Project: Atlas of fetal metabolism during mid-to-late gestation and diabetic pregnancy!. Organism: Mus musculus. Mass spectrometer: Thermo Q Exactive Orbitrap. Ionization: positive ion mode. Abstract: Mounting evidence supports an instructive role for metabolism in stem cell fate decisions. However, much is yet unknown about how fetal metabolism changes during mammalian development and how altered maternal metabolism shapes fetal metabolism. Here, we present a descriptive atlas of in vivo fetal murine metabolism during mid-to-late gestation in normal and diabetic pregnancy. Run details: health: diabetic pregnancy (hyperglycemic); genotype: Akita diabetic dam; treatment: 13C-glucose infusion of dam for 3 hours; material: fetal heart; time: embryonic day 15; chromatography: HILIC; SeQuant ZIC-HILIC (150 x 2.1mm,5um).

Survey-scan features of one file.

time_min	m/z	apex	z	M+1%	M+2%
7.71	131.0473	4.6e4	-	-	-
7.71	633.1206	3.2e4	-	-	-
7.71	246.0223	3.1e4	-	-	-
7.71	290.2690	2.7e4	-	-	-
7.71	256.2637	2.4e4	-	-	-
7.71	254.0691	2.3e4	-	-	-
7.76	151.0899	7.0e4	-	-	-
7.76	112.0509	4.1e4	-	-	-
7.76	344.0660	4.0e4	-	-	-
7.76	212.1375	3.9e4	-	-	-
7.76	130.0878	3.0e4	-	-	-
7.76	212.1166	3.0e4	-	-	-
7.76	426.0477	2.8e4	-	-	-
7.76	228.2323	1.9e4	-	-	-
7.81	268.1028	1.4e5	1	20	-
7.81	220.0816	1.3e5	-	-	-
7.81	538.1048	8.6e4	-	-	-
7.81	663.1187	6.6e4	-	-	-
7.81	323.1450	4.9e4	-	-	-
7.81	344.1489	3.2e4	-	-	-
7.81	87.0559	2.9e4	-	-	-
7.81	207.1594	2.9e4	-	-	-
7.81	171.1000	2.4e4	-	-	-
7.81	237.0637	2.3e4	-	-	-
7.81	237.1962	1.9e4	-	-	-
7.87	397.0946	1.1e5	-	-	-
7.87	434.1441	1.1e5	-	-	-
7.87	361.1830	8.3e4	-	-	-
7.87	420.1284	8.1e4	-	-	-
7.87	266.1234	7.8e4	-	-	-
7.87	155.0426	4.0e4	-	-	-
7.87	231.0646	3.8e4	-	-	-
7.87	419.1098	3.7e4	-	-	-
7.87	377.1225	3.4e4	-	-	-
7.87	550.1610	2.7e4	-	-	-
7.87	951.1831	2.2e4	-	-	-
7.92	301.1430	1.3e5	-	-	-
7.92	318.1297	8.9e4	-	-	-
7.92	245.1133	8.6e4	-	-	-
7.92	157.0742	8.1e4	-	-	-
7.92	252.0538	6.1e4	-	-	-
7.92	219.0977	5.6e4	-	-	-
7.92	233.0769	4.9e4	-	-	-
7.92	282.0993	4.8e4	-	-	-
7.92	435.0716	4.6e4	-	-	-
7.92	212.0134	4.0e4	-	-	-
7.92	244.1124	3.4e4	-	-	-
7.92	87.0447	3.4e4	-	-	-
7.92	326.1082	2.6e4	-	-	-
7.97	168.0326	1.5e5	-	-	-
7.97	293.0916	1.2e5	-	-	-
7.97	212.0855	1.1e5	-	-	-
7.97	273.0751	9.1e4	-	-	-
7.97	581.1623	7.1e4	-	-	-
7.97	296.0907	5.5e4	-	-	-
7.97	98.9824	5.3e4	-	-	-
7.97	560.1429	4.7e4	-	-	-
7.97	499.1624	4.2e4	-	-	-
7.97	276.0844	4.1e4	-	-	-
7.97	297.1201	3.3e4	-	-	-
7.97	156.0248	3.2e4	-	-	-
7.97	311.1218	2.7e4	-	-	-
7.97	151.0968	2.5e4	-	-	-
8.02	503.1313	1.4e5	-	-	-
8.02	148.0728	1.2e5	-	-	-
8.02	393.1177	1.0e5	-	-	-
8.02	152.0486	9.7e4	-	-	-
8.02	596.1557	8.9e4	-	-	-
8.02	363.1068	7.7e4	-	-	-
8.02	184.0323	6.1e4	-	-	-
8.02	238.0452	5.6e4	-	-	-
8.02	763.2296	3.6e4	-	-	-
8.02	491.1574	3.5e4	-	-	-
8.02	316.0766	3.2e4	-	-	-
8.02	154.0443	2.9e4	-	-	-
8.02	72.0181	2.2e4	-	-	-
8.07	184.2733	1.4e5	-	-	-
8.07	441.1483	1.3e5	-	-	-
8.07	722.1959	1.2e5	1	53	-
8.07	780.1897	8.9e4	-	-	-
8.07	438.1379	8.1e4	-	-	-
8.07	252.1079	7.9e4	-	-	-
8.07	474.1513	6.6e4	-	-	-
8.07	597.1240	6.4e4	-	-	-
8.07	764.2295	6.2e4	-	-	-
8.07	198.0528	5.8e4	-	-	-
8.07	175.0716	5.4e4	-	-	-
8.07	148.0701	5.0e4	-	-	-
8.07	148.2047	4.7e4	-	-	-
8.07	728.2145	4.6e4	-	-	-
8.07	299.3057	4.4e4	-	-	-
8.07	85.0484	3.1e4	-	-	-
8.12	477.1614	1.6e5	-	-	-
8.12	148.0848	1.4e5	-	-	-
8.12	758.2080	1.3e5	-	-	-
8.12	88.1127	1.2e5	-	-	-
8.12	202.0708	1.2e5	-	-	-
8.12	148.0354	1.1e5	-	-	-
8.12	148.0528	1.0e5	-	-	-
8.12	264.0477	1.0e5	-	-	-
8.12	799.2421	7.3e4	-	-	-
8.12	148.1099	7.2e4	-	-	-
8.12	86.0963	6.8e4	-	-	-
8.12	148.0488	6.8e4	-	-	-
8.12	331.1265	6.7e4	-	-	-
8.12	339.1080	6.4e4	-	-	-
8.12	298.0969	4.9e4	-	-	-
8.12	161.1283	3.4e4	-	-	-
8.17	351.1102	1.3e5	-	-	-
8.17	654.2072	1.2e5	-	-	-
8.17	425.0442	7.9e4	-	-	-
8.17	309.0879	6.9e4	-	-	-
8.17	457.1097	5.5e4	-	-	-
8.17	499.1436	5.2e4	-	-	-
8.17	131.0341	4.7e4	-	-	-
8.17	164.0917	4.4e4	-	-	-
8.17	326.0307	3.4e4	-	-	-
8.17	166.1075	3.2e4	-	-	-
8.17	284.0435	3.1e4	-	-	-
8.17	422.2050	2.9e4	-	-	-
8.17	104.1071	2.5e4	-	-	-
8.22	389.1217	1.3e5	-	-	-
8.22	359.1685	1.0e5	-	-	-
8.22	246.0795	1.0e5	-	-	-
8.22	339.1427	9.3e4	-	-	-
8.22	164.0739	9.1e4	-	-	-
8.22	582.2109	7.1e4	-	-	-
8.22	331.0701	7.1e4	-	-	-
8.22	184.1173	6.1e4	-	-	-
8.22	146.1655	5.9e4	-	-	-
8.22	156.0419	3.1e4	-	-	-
8.22	150.0757	2.6e4	-	-	-
8.28	336.1402	1.5e5	-	-	-
8.28	360.1505	1.5e5	1	32	-
8.28	325.1201	1.4e5	2	29	-
8.28	384.1150	8.8e4	-	-	-
8.28	212.0841	8.4e4	-	-	-
8.28	137.0543	5.5e4	-	-	-
8.28	515.1053	4.7e4	-	-	-
8.28	119.0900	4.1e4	-	-	-
8.28	250.0933	3.4e4	-	-	-
8.28	285.1193	3.3e4	-	-	-
8.28	345.1062	3.2e4	-	-	-
8.28	113.0714	2.1e4	-	-	-
8.33	421.1124	1.3e5	1	26	-
8.33	319.1195	8.7e4	-	-	-
8.33	198.0849	6.9e4	-	-	-
8.33	274.1035	5.9e4	-	-	-
8.33	134.0269	5.8e4	-	-	-
8.33	91.2874	2.8e4	-	-	-
8.33	432.2382	2.2e4	-	-	-
8.38	144.0657	1.3e5	-	-	-
8.38	339.0931	1.2e5	-	-	-
8.38	250.0511	9.7e4	-	-	-
8.38	263.0498	8.9e4	-	-	-
8.38	134.0295	8.3e4	-	-	-
8.38	358.1222	7.4e4	-	-	-
8.38	168.0293	6.3e4	-	-	-
8.38	134.0864	5.7e4	-	-	-
8.38	284.0329	5.7e4	-	-	-
8.38	490.1768	5.5e4	-	-	-
8.38	135.0422	4.7e4	-	-	-
8.38	117.0381	4.5e4	-	-	-
8.38	220.0816	4.5e4	-	-	-
8.38	214.0112	4.2e4	-	-	-
8.38	186.0166	3.9e4	-	-	-
8.38	290.2690	3.1e4	-	-	-
8.38	248.1702	2.2e4	-	-	-
8.43	340.0282	1.2e5	-	-	-
8.43	144.9824	8.4e4	-	-	-
8.43	126.1029	7.7e4	-	-	-
8.43	428.1780	6.7e4	-	-	-
8.43	271.1039	6.5e4	-	-	-
8.43	178.0088	6.3e4	-	-	-
8.43	74.0244	5.3e4	-	-	-
8.43	156.0981	4.3e4	-	-	-
8.43	328.1253	3.6e4	-	-	-
8.43	357.1231	3.5e4	-	-	-
8.43	212.0531	3.0e4	-	-	-
8.43	212.0227	3.0e4	-	-	-
8.43	373.1640	2.9e4	-	-	-
8.43	259.0597	2.6e4	-	-	-
8.43	330.0728	1.8e4	-	-	-
8.49	365.1057	1.6e5	-	-	-
8.49	306.0586	1.6e5	1	20	21
8.49	511.0970	1.5e5	-	-	-
8.49	195.0032	1.5e5	-	-	-
8.49	560.0796	1.3e5	1	17	-
8.49	245.0612	1.2e5	-	-	-
8.49	476.1615	1.0e5	-	-	-
8.49	292.1027	7.8e4	-	-	-
8.49	309.0939	7.2e4	-	-	-
8.49	378.0698	6.7e4	-	-	-
8.49	345.1325	5.8e4	-	-	-
8.49	134.0813	4.8e4	-	-	-
8.49	356.0871	4.2e4	-	-	-
8.49	313.1237	4.1e4	-	-	-
8.49	456.2011	3.5e4	-	-	-
8.49	381.0797	3.4e4	-	-	-
8.49	302.0639	3.2e4	-	-	-
